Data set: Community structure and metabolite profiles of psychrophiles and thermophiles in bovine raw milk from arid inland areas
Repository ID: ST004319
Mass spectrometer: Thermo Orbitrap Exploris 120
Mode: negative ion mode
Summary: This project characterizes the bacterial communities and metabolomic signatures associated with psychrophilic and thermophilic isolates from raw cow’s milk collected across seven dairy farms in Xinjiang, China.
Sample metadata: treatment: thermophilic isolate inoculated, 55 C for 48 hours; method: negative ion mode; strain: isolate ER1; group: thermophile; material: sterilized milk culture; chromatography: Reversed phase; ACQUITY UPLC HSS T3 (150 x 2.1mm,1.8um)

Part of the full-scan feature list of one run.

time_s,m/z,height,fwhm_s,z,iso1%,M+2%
354,173.0410,2.8e4,1,-,-,-
354,457.1874,2.7e4,8,-,-,-
354,397.1588,5.4e4,3,-,-,-
354,647.0398,3.0e4,3,-,-,-
354,283.2280,2.9e4,5,-,-,-
354,726.0701,2.5e4,8,-,-,-
354,674.4828,2.5e4,4,-,-,-
354,620.1307,2.2e4,3,-,-,-
354,117.0195,2.1e4,3,-,-,-
355,341.1952,1.4e5,3,-,-,-
355,463.0958,5.6e4,17,-,-,-
355,257.2123,3.3e4,10,-,-,-
355,784.5890,3.2e4,4,-,-,-
355,605.0446,3.1e4,1,-,-,-
355,315.8940,2.4e4,6,-,-,-
355,439.1764,1.9e4,5,-,-,-
355,580.0344,9.6e4,53,-,-,-
355,218.9635,4.7e4,25,-,-,-
355,221.1548,2.5e4,2,-,-,-
355,512.1001,2.3e4,3,-,-,-
355,523.1998,1.9e4,2,-,-,-
355,543.1048,1.2e5,26,-,-,-
355,425.0534,9.5e4,3,1,37,73
355,452.0722,6.9e4,2,-,-,-
355,433.3170,6.3e4,5,-,-,-
355,955.1872,3.4e4,4,-,-,-
355,183.0048,2.9e4,8,-,-,-
355,194.9002,2.7e4,4,-,-,-
355,425.1795,2.5e4,2,-,-,-
355,888.6813,2.3e4,5,-,-,-
356,134.8914,2.7e4,2,-,-,-
356,504.1016,2.1e4,2,-,-,-
356,399.2750,2.0e4,2,-,-,-
356,389.0767,5.9e4,2,-,-,-
356,539.1273,3.7e4,3,-,-,-
356,542.0786,2.3e4,3,-,-,-
356,386.1641,9.7e4,3,1,32,-
356,570.1338,6.2e4,3,-,-,-
356,653.3022,4.7e4,3,-,-,-
356,775.0651,3.3e4,1,-,-,-
356,555.3395,3.0e4,4,-,-,-
356,113.0245,2.2e4,2,-,-,-
356,322.2156,5.2e4,2,-,-,-
356,693.1042,4.9e4,3,-,-,-
356,341.1794,4.1e4,4,-,-,-
356,673.3953,3.3e4,8,-,-,-
356,503.0534,3.0e4,4,-,-,-
356,638.2881,2.8e4,3,-,-,-
356,621.2722,2.8e4,3,-,-,-
356,325.2386,2.6e4,6,-,-,-
356,317.8904,2.5e4,5,-,-,-
356,291.1979,2.5e4,3,-,-,-
357,720.1243,1.0e5,3,-,-,-
357,599.3208,7.0e4,4,-,-,-
357,803.0596,6.4e4,3,1,47,-
357,767.1155,4.1e4,6,1,66,-
357,554.1469,4.0e4,6,-,-,-
357,398.2055,3.2e4,5,-,-,-
357,256.0727,3.1e4,4,-,-,-
357,112.9552,3.0e4,4,-,-,-
357,611.1615,3.0e4,4,-,-,-
357,753.3709,2.8e4,8,-,-,-
357,700.5297,2.7e4,4,-,-,-
357,752.3739,2.5e4,2,-,-,-
357,821.5648,2.4e4,2,-,-,-
357,857.6214,2.2e4,3,-,-,-
357,521.0651,1.2e5,52,-,-,-
357,546.2421,2.2e4,4,-,-,-
357,891.1752,2.4e4,2,-,-,-
358,460.2060,1.2e5,3,1,24,-
358,323.0213,1.2e5,60,-,-,-
358,462.0983,8.3e4,32,-,-,-
358,350.0400,5.2e4,15,-,-,-
358,142.9290,3.1e4,7,-,-,-
358,293.2124,2.8e4,5,-,-,-
358,597.3155,2.4e4,3,-,-,-
358,739.3444,7.6e4,2,1,46,-
358,136.8630,5.9e4,29,-,-,-
358,855.6592,3.2e4,9,-,-,-
358,355.0457,2.5e4,1,-,-,-
358,554.1777,2.5e4,3,-,-,-
358,541.0757,3.7e4,25,-,-,-
358,544.2801,3.2e4,5,-,-,-
358,404.1290,2.7e4,3,-,-,-
358,295.2280,1.4e5,3,1,26,-
358,599.0434,6.2e4,44,-,-,-
358,554.2626,5.0e4,2,-,-,-
358,629.0925,4.4e4,4,-,-,-
358,551.1277,4.4e4,4,-,-,-
358,784.5885,4.0e4,6,-,-,-
358,471.2133,3.4e4,2,-,-,-
358,442.1953,2.9e4,4,-,-,-
358,359.0840,2.3e4,3,-,-,-
358,502.0729,2.3e4,5,-,-,-
359,294.8312,3.1e4,5,-,-,-
359,196.8532,2.7e4,3,-,-,-
359,185.0820,2.6e4,4,-,-,-
359,396.0609,2.5e4,2,-,-,-
359,277.1810,2.4e4,2,-,-,-
359,717.5271,2.4e4,4,-,-,-
